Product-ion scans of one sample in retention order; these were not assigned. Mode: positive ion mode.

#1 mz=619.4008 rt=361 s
**Dominant** 619.401
**Minor** 617.385
**Trace** 117.089 118.040 175.130 405.967 449.139 607.430 617.070 617.541

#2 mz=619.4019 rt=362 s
**Dominant** 619.402
**Minor** 617.388
**Trace** 150.062 233.172 283.993 373.056 407.134 503.342 559.130 616.774

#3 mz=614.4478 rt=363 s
**Dominant** 117.090 175.125 291.217
**Major** 151.109 285.102 387.232 416.179
**Minor** 89.056 289.191 592.090

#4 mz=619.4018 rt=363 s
**Dominant** 619.402
**Trace** 113.063 117.099 318.067 333.238 573.064 616.396 616.436 617.385 617.454

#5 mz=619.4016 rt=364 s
**Dominant** 619.401
**Trace** 107.118 115.072 121.100 233.178 600.436 616.451 617.342 617.389

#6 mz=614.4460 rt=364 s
**Dominant** 115.074 175.131
**Major** 243.107 250.029 291.213 405.298 508.212 614.449
**Minor** 99.062 612.318

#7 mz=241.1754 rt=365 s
**Dominant** 81.030
**Minor** 139.072 142.060 153.086
**Trace** 143.069 162.959 178.054 183.142 184.085 185.122

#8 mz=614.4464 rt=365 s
**Dominant** 614.439
**Major** 117.091 175.130 291.213
**Minor** 176.142 234.168 261.108 335.258 419.687 437.187

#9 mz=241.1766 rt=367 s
**Dominant** 81.029
**Major** 153.086
**Minor** 139.071 142.055
**Trace** 98.102 111.078 136.080 164.152 183.132 241.174

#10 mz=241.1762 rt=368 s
**Dominant** 81.029
**Major** 153.087
**Minor** 183.137
**Trace** 81.067 82.024 109.061 150.970 181.159 182.082 219.029

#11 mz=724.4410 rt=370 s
**Dominant** 437.192
**Minor** 391.244 403.052 438.208 561.374
**Trace** 197.105 457.726 545.321 560.164 681.126

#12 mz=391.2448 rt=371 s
**Dominant** 391.243
**Minor** 389.116
**Trace** 124.073 139.069 218.108 305.048 359.067 360.079 374.102 383.240

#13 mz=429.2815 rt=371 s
**Dominant** 429.281
**Major** 126.028 225.145
**Minor** 81.030 135.082
**Trace** 139.067 154.927 167.099 206.122 415.208

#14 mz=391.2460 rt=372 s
**Dominant** 391.247
**Minor** 359.074 389.123
**Trace** 213.079 251.127 303.126 333.167 343.048 356.230 375.960

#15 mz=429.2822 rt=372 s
**Dominant** 429.280
**Major** 167.102
**Minor** 126.030 137.059 139.070 225.146
**Trace** 93.020 168.081 212.971 371.171

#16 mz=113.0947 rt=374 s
**Dominant** 113.093
**Minor** 95.085
**Trace** 90.946

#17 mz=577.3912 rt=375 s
**Dominant** 577.393
**Minor** 575.380
**Trace** 117.087 347.223 438.196 503.205 505.240 521.238 574.346 574.440

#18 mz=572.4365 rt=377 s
**Dominant** 117.091 572.435
**Major** 115.080 175.127 233.171 569.341
**Minor** 249.061 291.228 570.286 570.418

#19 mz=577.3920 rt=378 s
**Dominant** 577.394
**Minor** 575.378
**Trace** 117.094 161.129 233.055 261.221 317.070 353.266 557.281 572.159

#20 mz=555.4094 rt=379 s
**Dominant** 117.089
**Minor** 97.058 101.099 166.053 173.075 218.019 233.172 316.177 350.231 471.061

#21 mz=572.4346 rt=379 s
**Dominant** 117.088
**Major** 572.436
**Minor** 131.107 176.134 180.035 289.140 292.208 472.218 477.122 555.397

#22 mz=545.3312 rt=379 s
**Dominant** 545.333
**Minor** 128.044 171.102 277.193 343.134
**Trace** 255.088 275.083 310.922 529.292 543.356

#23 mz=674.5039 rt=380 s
**Dominant** 117.089 674.513
**Major** 233.173 657.465
**Minor** 107.085 131.065 176.135 407.284 459.268 658.476

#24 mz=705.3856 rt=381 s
**Dominant** 705.386
**Minor** 81.068 199.123 233.026 407.153 476.285 557.194 703.298
**Trace** 270.148 305.029

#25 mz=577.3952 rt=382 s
**Dominant** 577.393
**Minor** 261.220 575.374
**Trace** 125.104 135.116 173.098 180.110 475.336 478.308 533.372

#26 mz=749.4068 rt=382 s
**Dominant** 749.411
**Minor** 109.100 238.891 391.207 457.152 490.118 555.381 650.359 665.137 725.150

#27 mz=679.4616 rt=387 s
**Dominant** 679.466
**Major** 676.431
**Minor** 110.113 676.333 676.392 677.437
**Trace** 369.150 570.136 675.450 676.312

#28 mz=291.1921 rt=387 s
**Dominant** 291.196
**Minor** 97.065 121.102 155.100 202.113 209.140 233.169 251.150 273.183 287.918

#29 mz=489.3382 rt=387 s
**Dominant** 489.340
**Minor** 487.320
**Trace** 225.049 256.136 257.176 341.227 346.106 361.224 375.719 475.926

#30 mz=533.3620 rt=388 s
**Dominant** 533.363
**Minor** 177.108 267.153 433.028 461.160 469.718 486.967 517.309 531.352
**Trace** 347.008

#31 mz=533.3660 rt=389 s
**Dominant** 533.362
**Minor** 531.346
**Trace** 122.055 136.034 227.128 239.061 265.003 331.192 513.259 531.298

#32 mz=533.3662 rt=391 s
**Dominant** 533.367
**Minor** 531.304
**Trace** 221.112 305.098 319.943 391.152 393.952 513.372 530.327 531.360

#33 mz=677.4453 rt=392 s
**Dominant** 677.446
**Major** 675.426
**Trace** 171.124 407.266 429.205 553.954 658.494 674.500 674.522 675.343

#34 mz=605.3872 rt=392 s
**Dominant** 605.385
**Trace** 125.096 133.076 148.121 176.117 192.079 228.846 478.214 544.286 562.979

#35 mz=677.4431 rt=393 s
**Dominant** 677.446
**Trace** 176.139 359.260 375.983 376.989 441.689 503.307 589.803 674.501 675.428

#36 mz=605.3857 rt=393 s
**Dominant** 605.387
**Minor** 603.410
**Trace** 161.096 301.093 353.092 444.974 445.270 446.251 498.992 603.346

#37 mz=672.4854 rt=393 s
**Dominant** 175.133 672.492
**Minor** 191.090 343.128 351.257 409.258 505.141 511.012 625.212 625.981

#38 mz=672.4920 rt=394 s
**Dominant** 672.489
**Major** 87.045 117.088 291.215 445.274
**Minor** 233.142 259.208 267.163 348.213 431.508

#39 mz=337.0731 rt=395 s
**Dominant** 337.074
**Trace** 186.029 187.024 223.042 226.064 227.029 241.019 265.982 299.066 303.969

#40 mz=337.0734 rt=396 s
**Dominant** 337.074
**Trace** 95.074 187.034 195.032 223.069 226.056 299.061 335.068 335.221 335.252

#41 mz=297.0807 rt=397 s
**Dominant** 281.051 283.029
**Major** 248.989 266.997
**Minor** 205.013 209.014 225.039 265.023 266.023 284.028

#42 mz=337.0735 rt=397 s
**Dominant** 337.072
**Trace** 190.969 196.035 209.111 228.037 244.958 273.178 299.062 335.218 335.264

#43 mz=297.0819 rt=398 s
**Dominant** 281.052
**Major** 266.997 283.033
**Minor** 209.033 223.058 225.039 233.085 265.023 282.046 284.028

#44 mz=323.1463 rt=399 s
**Dominant** 323.146
**Minor** 145.025 274.024 288.139 294.076
**Trace** 123.114 163.113 165.128 299.049 309.245

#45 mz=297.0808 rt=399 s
**Dominant** 266.995 283.023
**Major** 81.070 192.944 201.094 225.040 265.020 267.999 268.994 281.048

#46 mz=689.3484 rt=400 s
**Dominant** 689.357
**Major** 465.207
**Minor** 81.031 117.068 153.091 163.070 227.087 484.020 573.192 590.157

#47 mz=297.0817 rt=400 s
**Dominant** 281.052
**Major** 283.030
**Minor** 83.051 195.090 215.066 243.045 248.986 277.207 282.050 297.081

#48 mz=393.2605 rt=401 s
**Dominant** 393.259
**Trace** 174.102 219.088 320.125 320.213 334.208 359.164 359.658 375.260 391.238

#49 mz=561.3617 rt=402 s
**Dominant** 561.356
**Minor** 167.938 187.092 198.008 245.029 261.129 322.072 457.278 457.533 487.330

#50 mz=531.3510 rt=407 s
**Dominant** 531.347
**Minor** 529.338
**Trace** 135.104 250.109 305.135 331.273 398.199 405.190 449.219 528.294

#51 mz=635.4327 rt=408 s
**Dominant** 635.434
**Trace** 237.018 333.179 345.242 393.253 452.198 465.254 527.274 632.383 633.409

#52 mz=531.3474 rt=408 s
**Dominant** 531.350
**Minor** 312.897 405.300 406.312 497.527
**Trace** 211.080 303.160 415.250 445.074 493.224

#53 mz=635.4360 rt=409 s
**Dominant** 635.438
**Minor** 633.419
**Trace** 82.089 89.055 289.105 301.069 333.178 403.293 631.396 632.381

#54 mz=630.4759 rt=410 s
**Dominant** 630.481
**Major** 103.072 109.081 117.093 165.091 233.175 291.216 315.180 391.083 627.290

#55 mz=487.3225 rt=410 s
**Dominant** 487.325
**Minor** 465.181
**Trace** 106.036 240.984 320.904 329.110 355.086 364.074 417.172 439.686

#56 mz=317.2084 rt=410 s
**Dominant** 317.209
**Minor** 135.115 150.063 207.033 223.059 225.038 226.036 299.198 300.186
**Trace** 145.055

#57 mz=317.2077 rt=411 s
**Dominant** 317.208
**Minor** 95.109 119.085 153.005 187.113 225.044 269.151 299.194 314.846 315.207

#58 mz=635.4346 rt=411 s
**Dominant** 635.433
**Minor** 633.429
**Trace** 317.205 324.169 362.256 404.280 461.073 519.239 520.144 633.362

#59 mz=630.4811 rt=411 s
**Dominant** 333.173
**Major** 117.090
**Minor** 249.155 257.128 293.178 315.165 487.330 561.203 579.219 583.242

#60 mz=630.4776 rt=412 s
**Dominant** 99.076 117.092 163.105
**Major** 79.049 149.061 175.135 291.222 543.353 613.444 630.486

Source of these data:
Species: Citrus sinensis
Instrument: maXis 4G
Sample: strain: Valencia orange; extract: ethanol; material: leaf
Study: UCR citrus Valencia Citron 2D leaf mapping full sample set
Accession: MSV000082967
